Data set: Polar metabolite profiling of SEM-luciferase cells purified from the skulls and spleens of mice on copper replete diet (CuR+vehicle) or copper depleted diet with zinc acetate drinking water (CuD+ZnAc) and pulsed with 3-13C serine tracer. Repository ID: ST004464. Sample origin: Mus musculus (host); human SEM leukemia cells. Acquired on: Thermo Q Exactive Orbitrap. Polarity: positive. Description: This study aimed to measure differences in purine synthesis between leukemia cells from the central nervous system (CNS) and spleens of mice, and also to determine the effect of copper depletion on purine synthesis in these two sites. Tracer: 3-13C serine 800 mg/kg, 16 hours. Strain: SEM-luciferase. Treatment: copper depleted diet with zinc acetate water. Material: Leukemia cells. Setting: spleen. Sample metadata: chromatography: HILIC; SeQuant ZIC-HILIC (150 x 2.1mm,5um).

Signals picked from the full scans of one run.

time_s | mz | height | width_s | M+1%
643 | 177.050 | 1.1e5 | 10 | -
643 | 473.235 | 1.1e5 | 328 | -
643 | 194.084 | 9.8e4 | 51 | -
643 | 172.096 | 9.5e4 | 63 | -
643 | 370.033 | 9.2e4 | 13 | -
643 | 196.133 | 8.6e4 | 9 | -
643 | 267.076 | 8.4e4 | 20 | -
643 | 212.126 | 7.5e4 | 48 | -
643 | 162.091 | 7.4e4 | 23 | -
643 | 125.107 | 7.3e4 | 16 | -
643 | 283.069 | 7.2e4 | 48 | -
643 | 256.148 | 6.9e4 | 16 | -
643 | 163.147 | 6.8e4 | 19 | -
643 | 393.271 | 6.3e4 | 10 | -
643 | 153.090 | 6.1e4 | 12 | -
644 | 199.032 | 1.2e5 | 12 | -
644 | 477.339 | 7.4e4 | 19 | -
646 | 247.088 | 9.8e4 | 30 | -
646 | 247.050 | 9.7e4 | 9 | -
646 | 155.081 | 7.6e4 | 48 | -
646 | 136.075 | 6.6e4 | 6 | -
646 | 85.076 | 6.2e4 | 22 | -
646 | 120.090 | 6.0e4 | 9 | -
646 | 164.070 | 5.8e4 | 16 | -
647 | 105.110 | 3.1e5 | 40 | -
647 | 484.100 | 1.7e5 | 35 | -
647 | 449.993 | 1.3e5 | 17 | -
647 | 470.085 | 1.1e5 | 16 | -
647 | 475.040 | 6.7e4 | 12 | -
647 | 439.357 | 5.8e4 | 6 | -
648 | 381.024 | 1.9e5 | 17 | -
648 | 463.063 | 7.4e4 | 9 | -
648 | 366.053 | 6.7e4 | 8 | -
649 | 329.034 | 8.2e4 | 12 | -
649 | 361.100 | 7.9e4 | 8 | -
649 | 356.152 | 6.5e4 | 46 | -
653 | 243.044 | 1.1e5 | 15 | -
653 | 164.008 | 7.1e4 | 15 | -
653 | 144.174 | 6.2e4 | 20 | -
653 | 181.060 | 5.9e4 | 11 | -
654 | 386.074 | 1.8e5 | 21 | -
654 | 744.050 | 1.4e5 | 13 | -
654 | 372.933 | 8.7e4 | 27 | -
654 | 368.080 | 8.5e4 | 29 | -
654 | 325.063 | 7.0e4 | 13 | -
654 | 650.434 | 6.8e4 | 12 | -
655 | 360.097 | 5.7e5 | 16 | -
655 | 307.054 | 3.9e5 | 16 | 20
655 | 118.090 | 1.0e5 | 55 | -
655 | 295.143 | 9.5e4 | 113 | -
655 | 388.126 | 8.7e4 | 15 | -
655 | 213.214 | 8.7e4 | 15 | -
655 | 459.390 | 6.1e4 | 8 | -
656 | 277.094 | 2.6e5 | 14 | -
656 | 119.085 | 1.8e5 | 16 | -
656 | 208.131 | 8.3e4 | 13 | -
656 | 194.084 | 7.8e4 | 16 | -
658 | 136.075 | 8.4e4 | 21 | -
658 | 271.219 | 6.5e4 | 23 | -
660 | 597.966 | 7.9e4 | 13 | -
661 | 118.081 | 9.0e4 | 41 | -
661 | 142.141 | 8.5e4 | 331 | -
661 | 162.112 | 8.4e4 | 35 | -
661 | 128.953 | 7.2e4 | 14 | -
661 | 186.999 | 5.7e4 | 5 | -
662 | 404.081 | 1.2e5 | 16 | -
662 | 542.082 | 1.2e5 | 23 | -
662 | 433.014 | 9.9e4 | 13 | -
662 | 343.243 | 8.7e4 | 217 | -
662 | 399.373 | 8.5e4 | 69 | -
662 | 206.065 | 7.8e4 | 43 | -
662 | 166.097 | 7.7e4 | 65 | -
662 | 152.034 | 7.3e4 | 22 | -
662 | 238.085 | 7.2e4 | 8 | -
662 | 213.085 | 6.2e4 | 9 | -
662 | 658.476 | 5.9e4 | 14 | -
663 | 242.636 | 1.5e5 | 18 | -
663 | 324.079 | 1.3e5 | 26 | -
663 | 429.063 | 9.5e4 | 13 | -
663 | 415.251 | 8.2e4 | 23 | -
663 | 316.070 | 8.0e4 | 9 | -
663 | 217.079 | 7.8e4 | 6 | -
663 | 73.076 | 6.8e4 | 13 | -
663 | 392.043 | 6.8e4 | 9 | -
663 | 216.083 | 6.3e4 | 20 | -
663 | 440.918 | 6.2e4 | 13 | -
663 | 153.090 | 6.1e4 | 14 | -
664 | 149.117 | 5.9e4 | 18 | -
667 | 404.003 | 3.4e5 | 15 | -
668 | 161.049 | 7.6e4 | 40 | -
668 | 446.359 | 6.6e4 | 15 | -
669 | 286.239 | 4.8e5 | 383 | 21
669 | 312.264 | 7.7e4 | 51 | -
669 | 356.263 | 7.3e4 | 48 | -
669 | 120.090 | 6.0e4 | 5 | -
669 | 761.557 | 5.8e4 | 11 | -
670 | 309.029 | 3.1e5 | 143 | -
670 | 560.093 | 1.2e5 | 22 | -
670 | 427.075 | 1.2e5 | 23 | -
670 | 617.914 | 1.0e5 | 14 | -
670 | 382.323 | 7.8e4 | 84 | -
670 | 153.065 | 6.4e4 | 28 | -
671 | 382.111 | 1.6e5 | 79 | -
671 | 263.068 | 9.0e4 | 28 | -
671 | 461.181 | 7.7e4 | 67 | -
671 | 240.191 | 7.5e4 | 23 | -
671 | 171.076 | 6.9e4 | 39 | -
671 | 345.065 | 6.4e4 | 14 | -
671 | 101.107 | 6.1e4 | 12 | -
671 | 283.181 | 5.7e4 | 11 | -
672 | 119.085 | 1.7e5 | 23 | -
672 | 472.311 | 1.1e5 | 176 | -
672 | 313.002 | 1.0e5 | 11 | -
672 | 359.042 | 7.7e4 | 14 | -
672 | 186.112 | 7.4e4 | 51 | -
672 | 796.511 | 7.1e4 | 8 | -
672 | 445.310 | 7.1e4 | 21 | -
672 | 154.122 | 6.6e4 | 13 | -
672 | 162.091 | 5.9e4 | 13 | -
674 | 364.082 | 1.4e5 | 14 | -
674 | 118.090 | 9.7e4 | 48 | -
674 | 161.164 | 7.7e4 | 65 | -
674 | 152.106 | 7.2e4 | 14 | -
675 | 174.997 | 3.0e5 | 16 | -
675 | 211.017 | 2.3e5 | 15 | -
675 | 193.008 | 1.3e5 | 15 | -
675 | 429.363 | 1.2e5 | 143 | -
675 | 291.023 | 1.0e5 | 9 | -
675 | 214.069 | 6.7e4 | 33 | -
675 | 650.434 | 6.0e4 | 13 | -
676 | 477.056 | 1.4e5 | 84 | -
676 | 347.056 | 1.1e5 | 21 | -
676 | 232.038 | 9.5e4 | 34 | -
676 | 118.081 | 9.2e4 | 67 | -
676 | 393.271 | 7.4e4 | 51 | -
676 | 333.286 | 6.8e4 | 6 | -
676 | 144.101 | 6.3e4 | 7 | -
676 | 459.390 | 6.0e4 | 19 | -
676 | 254.205 | 5.8e4 | 9 | -
677 | 255.003 | 2.1e5 | 16 | -
677 | 486.999 | 9.2e4 | 13 | -
677 | 165.050 | 8.4e4 | 12 | -
677 | 267.076 | 7.8e4 | 34 | -
677 | 299.150 | 7.8e4 | 7 | -
677 | 120.101 | 7.4e4 | 23 | -
677 | 374.938 | 7.1e4 | 9 | -
677 | 173.136 | 6.6e4 | 9 | -
677 | 507.065 | 6.2e4 | 8 | -
678 | 247.050 | 1.6e5 | 14 | -
679 | 141.050 | 1.5e5 | 22 | -
679 | 175.143 | 1.1e5 | 21 | -
679 | 340.071 | 7.5e4 | 23 | -
679 | 519.227 | 7.4e4 | 13 | -
679 | 134.117 | 6.1e4 | 29 | -
681 | 746.066 | 2.1e5 | 15 | 37
681 | 82.013 | 1.3e5 | 15 | -
681 | 706.192 | 8.6e4 | 16 | -
682 | 207.107 | 2.7e5 | 18 | -
682 | 236.047 | 2.5e5 | 12 | -
682 | 182.077 | 2.0e5 | 18 | -
682 | 134.966 | 1.7e5 | 16 | -
682 | 165.067 | 1.4e5 | 15 | -
682 | 228.971 | 1.3e5 | 12 | -
682 | 269.994 | 1.0e5 | 9 | -
682 | 258.162 | 9.0e4 | 49 | -
682 | 254.056 | 8.2e4 | 11 | -
682 | 162.054 | 7.0e4 | 20 | -
683 | 117.113 | 4.0e5 | 19 | -
683 | 213.034 | 2.5e5 | 13 | -
683 | 156.990 | 2.1e5 | 15 | -
683 | 217.004 | 9.0e4 | 15 | -
683 | 158.985 | 8.3e4 | 7 | -
683 | 100.075 | 7.4e4 | 27 | -
684 | 366.048 | 3.1e5 | 16 | -
684 | 358.081 | 1.6e5 | 37 | -
684 | 617.916 | 1.0e5 | 9 | -
684 | 192.138 | 9.0e4 | 349 | -
684 | 196.132 | 7.0e4 | 13 | -
684 | 222.146 | 6.7e4 | 12 | -
685 | 590.056 | 8.7e4 | 9 | -
685 | 156.948 | 8.3e4 | 16 | -
685 | 183.039 | 7.2e4 | 144 | -
685 | 208.131 | 5.0e4 | 8 | -
686 | 114.115 | 7.0e4 | 33 | -
686 | 152.106 | 6.5e4 | 32 | -
688 | 150.054 | 6.6e4 | 7 | -
688 | 409.076 | 6.4e4 | 29 | -
688 | 218.063 | 6.0e4 | 8 | -
689 | 433.014 | 2.4e5 | 20 | -
689 | 118.081 | 8.1e4 | 8 | -
690 | 613.125 | 2.9e5 | 13 | 35
690 | 184.107 | 9.7e4 | 116 | -
690 | 454.995 | 7.0e4 | 13 | -
690 | 284.187 | 6.7e4 | 22 | -
691 | 427.063 | 3.7e5 | 20 | -
691 | 619.133 | 3.6e5 | 13 | 20
691 | 396.373 | 2.7e5 | 387 | 28
691 | 322.063 | 1.8e5 | 21 | -
691 | 264.064 | 1.1e5 | 14 | -
691 | 163.111 | 8.3e4 | 35 | -
